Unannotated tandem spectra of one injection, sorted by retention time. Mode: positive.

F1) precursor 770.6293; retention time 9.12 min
Mass,INTENSITY (%)
129.9859,6
135.0051,6
158.9653,24
180.9801,6
223.2006,9
226.9499,100
294.9383,6
301.2086,5
329.2588,7
362.9307,12
430.9082,8
565.1183,10
567.1545,6
768.4464,8

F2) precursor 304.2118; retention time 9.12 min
Mass,INTENSITY (%)
185.1323,27
187.9375,27
212.2356,100
213.2397,54
214.2442,38

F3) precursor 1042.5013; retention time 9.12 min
Mass,INTENSITY (%)
129.8997,11
155.0545,11
158.9623,21
197.9757,10
202.9995,11
226.9492,100
227.0047,11
227.9525,12
228.1547,11
347.7712,14
362.9264,45
430.9124,48
498.8978,15
566.8840,23

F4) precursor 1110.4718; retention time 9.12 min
Mass,INTENSITY (%)
158.9618,42
226.9511,100
241.9359,23
290.9013,14
294.9390,25
316.0499,17
352.1870,15
362.9268,51
430.9155,56
446.3451,14
498.8966,43
502.2122,15
566.8858,37
634.8634,15

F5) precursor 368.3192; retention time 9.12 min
Mass,INTENSITY (%)
162.0561,43
163.9288,51
202.9144,56
204.7814,38
301.1637,39
324.3303,100
326.1819,52
348.1721,30

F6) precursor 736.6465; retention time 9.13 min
Mass,INTENSITY (%)
109.0944,34
117.0613,37
158.9627,41
226.9506,100
228.9490,39
264.9293,35
280.8869,40
284.0915,35
294.9413,46
362.9309,65
392.9225,36
430.9133,70
577.8070,36
687.5678,37

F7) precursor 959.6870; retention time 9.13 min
Mass,INTENSITY (%)
140.0746,29
151.0314,26
158.9635,30
175.9366,29
226.9506,100
242.9275,28
270.9693,30
301.2259,28
362.9578,28
368.8893,26
430.9118,54
469.9305,29
517.2694,27
563.9077,30

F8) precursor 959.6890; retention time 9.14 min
Mass,INTENSITY (%)
147.0034,31
158.9648,52
197.9778,42
216.9151,36
226.9468,100
226.9808,35
280.9770,31
352.9045,33
378.9027,32
412.9079,35
430.9140,49
447.8938,37
516.2968,31
601.2037,34

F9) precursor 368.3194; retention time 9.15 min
Mass,INTENSITY (%)
200.1315,62
204.9751,30
209.8276,52
225.0867,59
239.2563,56
310.8561,49
324.3216,100
326.3185,70
329.2480,45
361.0644,45

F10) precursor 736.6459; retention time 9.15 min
Mass,INTENSITY (%)
112.8767,22
123.9338,21
134.9846,19
158.9598,49
226.9514,100
228.9728,21
242.9180,25
362.9179,54
382.2145,22
537.3964,18
669.4046,19
687.5470,21
692.3723,20
700.4869,18

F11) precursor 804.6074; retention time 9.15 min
Mass,INTENSITY (%)
134.9959,26
158.9663,36
159.1832,35
214.1131,35
226.9521,100
243.9429,31
255.0584,26
259.9159,24
265.9604,28
286.2964,24
362.9278,32
430.9174,25
465.2224,25
738.5125,26

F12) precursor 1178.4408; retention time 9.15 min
Mass,INTENSITY (%)
158.9631,32
216.9180,38
226.9501,92
265.9734,31
362.9249,100
363.9254,32
430.9120,70
455.2698,33
498.9062,58
507.0991,30
616.9112,34
632.0154,37
634.8741,48
906.7834,31

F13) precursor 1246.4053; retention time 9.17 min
Mass,INTENSITY (%)
226.9507,100
233.2912,43
242.9185,85
289.9113,38
362.9406,76
401.9095,41
430.9221,43
498.8979,58
515.9221,39
566.8820,39
634.8738,57
635.8897,50
662.8340,42
1244.2625,50

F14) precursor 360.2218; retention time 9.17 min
Mass,INTENSITY (%)
158.9650,100
186.2200,32
208.2021,47
226.9481,32
256.1055,24
268.2996,53
308.3805,5
358.1625,42
358.3659,51

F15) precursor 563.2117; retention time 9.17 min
Mass,INTENSITY (%)
158.9662,100
226.9512,97
282.2736,61
352.9050,55
362.9279,55
436.9517,58
496.3471,64
516.1255,62
529.3121,67
534.6646,66
542.6302,71
559.5217,58
560.5437,54
561.6516,74

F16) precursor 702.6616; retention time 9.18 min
Mass,INTENSITY (%)
132.9871,20
158.9651,58
159.9627,12
176.9705,13
224.9406,15
226.9485,100
227.9535,12
345.8553,19
362.9340,17
525.8741,13
558.9567,12
614.3636,22
659.1138,14
670.3720,15

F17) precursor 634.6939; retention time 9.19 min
Mass,INTENSITY (%)
158.9607,100
174.9403,25
199.0632,27
226.9509,64
228.9643,25
283.2705,25
362.9164,36
432.6521,27
564.3715,32
567.3210,34
587.0005,34
611.3630,24
615.9728,36
631.4433,32

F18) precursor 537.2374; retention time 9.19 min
Mass,INTENSITY (%)
128.9579,88
129.9861,53
130.9887,58
200.9434,55
224.9257,58
336.8027,60
362.9311,57
371.7737,62
387.1293,78
409.7880,100
503.3909,60
514.1694,77
515.4880,77
534.3279,80

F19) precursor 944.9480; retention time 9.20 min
Mass,INTENSITY (%)
184.8889,37
197.9108,36
226.9557,35
242.9240,100
265.9620,44
286.9537,37
362.9294,48
374.8808,39
465.2132,42
506.7993,50
543.1609,41
672.8632,37
835.5667,35
891.5778,37

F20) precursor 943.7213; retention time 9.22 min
Mass,INTENSITY (%)
145.0600,33
158.9597,28
162.9364,28
225.0895,26
226.9487,100
306.8929,23
330.9328,33
471.3248,24
522.7834,30
556.8267,24
599.4965,24
612.6964,30
685.6169,27
843.6622,32

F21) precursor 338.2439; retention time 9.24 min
Mass,INTENSITY (%)
114.0914,38
174.9899,100
197.0964,5
258.8545,34
305.9450,5

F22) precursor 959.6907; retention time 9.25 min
Mass,INTENSITY (%)
128.0507,37
226.9501,100
238.9021,33
242.9280,38
328.9191,33
328.9443,33
376.3226,31
512.8289,37
534.7691,31
558.8849,45
676.7911,37
725.9984,31
735.6669,35
924.5303,45

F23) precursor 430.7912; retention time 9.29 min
Mass,INTENSITY (%)
113.0818,31
158.9646,21
221.9592,10
265.0877,31
311.2959,100
312.3022,34
315.1126,9
316.7434,3

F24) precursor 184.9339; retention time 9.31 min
Mass,INTENSITY (%)
97.0527,47
98.9599,39
116.9674,36
118.9704,42
125.9604,48
126.9647,100
132.0842,44
153.0585,28
155.0570,48
155.9703,40
156.0698,39
168.0622,44
169.0803,47
182.0983,46

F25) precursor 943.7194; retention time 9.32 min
Mass,INTENSITY (%)
97.9488,68
107.9706,73
187.0818,73
232.9020,67
252.8668,73
271.0873,65
320.8660,57
364.8638,65
416.2187,65
429.2391,60
723.8666,72
737.9261,57
759.7488,100
804.5853,60

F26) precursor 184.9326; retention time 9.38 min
Mass,INTENSITY (%)
96.9332,33
98.9613,100
100.9627,34
101.9480,26
101.9621,26
116.9725,98
118.9683,43
126.8690,28
126.9680,65
129.9588,28
131.9699,25
132.8998,23
139.0026,24
182.0877,28

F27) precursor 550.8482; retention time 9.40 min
Mass,INTENSITY (%)
115.9635,41
117.9590,100
166.9404,48
199.1387,60
245.9331,42
324.8315,40
326.7786,44
366.2828,56
385.4622,45
395.4314,44
444.2826,59
453.9360,39
480.7519,38
543.9674,38

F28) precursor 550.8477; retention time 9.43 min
Mass,INTENSITY (%)
115.9601,78
117.9606,53
173.0132,56
174.8822,52
226.9267,51
291.9442,60
319.9253,58
405.8045,56
416.8358,62
441.4974,53
454.2849,51
474.8356,56
503.9619,56
537.2900,100

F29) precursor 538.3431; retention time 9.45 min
Mass,INTENSITY (%)
120.0824,91
134.0219,78
214.9090,80
247.0021,84
292.2950,80
296.0362,100
301.7825,95
386.4751,82
393.3095,80
395.4840,91
395.9743,82
409.2965,80
453.9512,87
464.3431,96

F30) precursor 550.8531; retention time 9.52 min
Mass,INTENSITY (%)
113.9640,64
115.9590,69
170.9331,75
184.9508,63
187.9429,72
193.0549,66
302.8480,100
321.9312,69
398.3060,81
405.2073,64
416.1088,69
439.7678,82
454.7898,66
495.1853,82

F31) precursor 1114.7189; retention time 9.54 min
Mass,INTENSITY (%)
160.8220,8
176.0104,8
177.0338,9
192.0176,17
194.0357,100
195.0359,19
195.9249,8
196.0344,45
197.0414,9
202.0171,7
557.9966,9
785.4493,9
918.6825,10
955.5286,7

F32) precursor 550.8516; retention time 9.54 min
Mass,INTENSITY (%)
115.9598,100
117.9616,90
133.9701,77
154.0425,60
242.9430,59
243.9149,67
292.1382,58
295.8750,83
339.7747,58
360.3990,62
388.8577,60
422.7773,59
435.2926,62
441.5017,64

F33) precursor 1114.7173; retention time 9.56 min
Mass,INTENSITY (%)
123.0315,9
174.9876,8
176.0209,8
192.0178,19
194.0339,100
196.0329,67
197.0366,14
534.9309,10
575.7089,10
757.5834,12
890.4009,10
922.0176,12
967.2291,11
972.8948,8

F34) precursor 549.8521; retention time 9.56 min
Mass,INTENSITY (%)
95.0088,77
115.9592,100
117.9610,34
130.9613,35
146.9624,37
147.9896,34
215.8875,34
229.9228,41
246.9175,42
344.9193,36
395.9900,49
411.8773,37
411.9474,36
492.2713,35

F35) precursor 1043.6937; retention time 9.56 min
Mass,INTENSITY (%)
122.9984,100
124.9907,39
125.0182,47
143.0107,48
151.0046,58
242.1496,49
362.8934,38
468.3055,49
492.7041,46
801.4703,46
820.6808,38
881.8636,39
890.4425,64
950.6934,41

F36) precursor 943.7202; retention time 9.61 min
Mass,INTENSITY (%)
281.3275,30
407.8682,29
444.7782,39
462.3508,35
573.5046,100
697.1042,30
730.0377,39
735.1229,37
748.6207,51
758.0875,23
772.5956,30
792.9866,34
840.4519,32
918.4960,25

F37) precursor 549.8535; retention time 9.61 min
Mass,INTENSITY (%)
95.0126,33
115.9597,100
183.9482,30
191.9642,26
248.9294,38
299.9251,27
341.9318,26
342.1858,30
342.9336,30
359.7119,48
365.3620,27
385.3064,33
406.8037,26
424.2889,26

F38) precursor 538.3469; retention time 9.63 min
Mass,INTENSITY (%)
226.9448,91
252.0794,81
289.7958,77
305.1314,79
309.7938,70
336.1672,79
341.0491,100
342.9225,64
385.2516,79
426.7480,66
433.9195,64
453.9543,81
487.2457,74
501.1112,64

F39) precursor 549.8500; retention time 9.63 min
Mass,INTENSITY (%)
115.9588,100
133.9727,48
156.9886,34
163.8116,37
170.9852,37
229.9288,36
266.9513,35
284.3532,42
321.9277,46
372.2993,39
453.9489,64
455.9792,39
482.6569,35
494.7029,43

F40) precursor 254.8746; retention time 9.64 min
Mass,INTENSITY (%)
112.0536,61
132.9067,100
141.9748,33
142.9964,47
155.9753,47
160.9054,43
165.9026,38
166.9366,48
168.8837,47
168.9251,47
178.9190,54
185.8832,48
195.9221,35
219.8621,35

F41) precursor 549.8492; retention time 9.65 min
Mass,INTENSITY (%)
113.9613,10
115.9594,100
116.9614,14
184.9473,9
223.9922,9
247.9341,21
255.9938,11
296.3306,10
321.7757,9
339.9436,10
356.7811,9
360.9586,10
401.9649,9
545.9565,10

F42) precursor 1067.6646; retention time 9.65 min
Mass,INTENSITY (%)
108.9863,40
146.9672,49
164.9850,78
166.9820,51
174.9767,100
176.9770,58
282.8952,52
322.1150,49
328.9556,43
810.4897,49
811.4305,41
826.4781,46
826.7985,41
913.1173,53

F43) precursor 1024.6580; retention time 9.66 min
Mass,INTENSITY (%)
274.0675,100
372.0574,38
446.9803,45
758.9096,42
812.9109,40
909.1823,45
922.0033,58
946.0842,54
983.8809,45
984.0510,43
985.9238,56
1001.9294,43
1002.9391,49
1003.9265,55

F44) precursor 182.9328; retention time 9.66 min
Mass,INTENSITY (%)
97.9701,100
98.0966,20
98.9639,20
100.9317,24
104.9560,19
113.9662,21
118.9406,17
128.9368,20
130.9749,21
132.9778,17
140.9546,22
155.0620,16
165.9737,20
169.0493,29

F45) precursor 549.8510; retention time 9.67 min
Mass,INTENSITY (%)
95.0088,42
115.9251,29
115.9590,100
133.9697,26
161.0369,30
166.9393,26
168.9330,25
229.9190,30
330.9551,24
331.9624,30
340.8656,25
375.7561,27
437.9840,28
545.9493,25

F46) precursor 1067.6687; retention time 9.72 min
Mass,INTENSITY (%)
104.9581,32
107.9665,35
124.9618,28
129.9474,28
164.9814,83
166.9826,100
174.9825,61
176.9801,30
494.1587,28
779.5206,24
797.7408,25
834.6805,29
875.5629,30
983.9401,28

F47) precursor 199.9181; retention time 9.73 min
Mass,INTENSITY (%)
100.9577,37
101.9502,38
106.9914,100
110.9628,37
112.9571,50
125.9672,43
128.9534,43
128.9714,39
138.9520,43
156.9778,69
157.8902,34
170.0834,32
178.9217,38
180.9802,34

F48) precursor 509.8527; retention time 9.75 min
Mass,INTENSITY (%)
103.0179,100
158.9673,49
318.3078,34
351.7913,38
356.0109,38
359.2704,49
366.7633,53
377.3315,53
382.7868,38
392.2877,43
418.7888,53
426.3781,49
448.8505,39
497.6555,47

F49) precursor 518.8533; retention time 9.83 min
Mass,INTENSITY (%)
219.8621,85
236.9591,70
243.0858,75
272.0975,100
291.3021,83
299.9251,75
312.8032,60
381.8255,68
391.8424,96
402.3242,75
436.7598,40
454.9429,83
455.7583,77
457.7489,34

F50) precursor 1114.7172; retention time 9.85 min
Mass,INTENSITY (%)
107.9686,23
114.0173,17
151.0340,21
152.9380,17
177.0181,16
194.0346,100
195.0374,18
195.1013,17
196.0305,78
201.9773,18
212.0000,17
445.4125,19
564.2816,18
828.1903,17

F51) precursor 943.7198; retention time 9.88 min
Mass,INTENSITY (%)
226.9568,60
406.0813,51
656.6323,47
668.8212,40
675.2912,41
680.2861,79
712.8937,45
719.6370,55
730.7151,91
733.9305,58
738.2665,74
739.6082,72
800.5367,57
922.0035,100

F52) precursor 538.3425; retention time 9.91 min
Mass,INTENSITY (%)
168.9777,73
169.9900,75
254.9473,100
320.9267,78
330.9586,75
340.9169,64
386.4716,85
390.7835,67
391.2636,75
409.3488,82
444.8455,82
445.7989,73
454.5272,71
456.3068,62

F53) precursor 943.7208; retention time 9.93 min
Mass,INTENSITY (%)
167.0756,93
441.4813,87
442.4813,100
447.7763,84
467.8494,68
526.7691,66
541.3442,70
551.7152,96
612.6087,80
666.3176,71
681.4917,77
698.6083,79
744.5386,84
922.0286,77

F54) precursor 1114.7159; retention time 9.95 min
Mass,INTENSITY (%)
158.9725,8
192.0125,8
194.0330,100
194.8263,9
195.0398,9
196.0312,32
384.2956,15
421.2897,13
554.8754,10
779.9160,11
839.1089,10
892.6839,9
954.8289,9
957.3274,9

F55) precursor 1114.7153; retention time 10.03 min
Mass,INTENSITY (%)
134.9434,43
140.1594,23
173.9545,24
184.8899,30
192.9915,38
193.9814,100
194.9756,30
195.9796,56
196.9733,32
658.5112,29
765.1467,35
789.7524,30
965.5237,35
1072.6093,25

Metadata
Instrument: maXis
Preparation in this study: Compounds diluted from 10 mM DMSO stock to 10 µM in methanol; Kinetex C18 column, 7 min water-acetonitrile gradient with 0.1% formic acid; maXis qTOF, positive ESI, data-dependent MS/MS.
Run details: material: natural product library compound MLS001158712; method: Bruker maXis qTOF, positive ESI, C18 reversed phase LC-MS/MS; run type: standard
Dataset: NIH Natural Products Library
Repository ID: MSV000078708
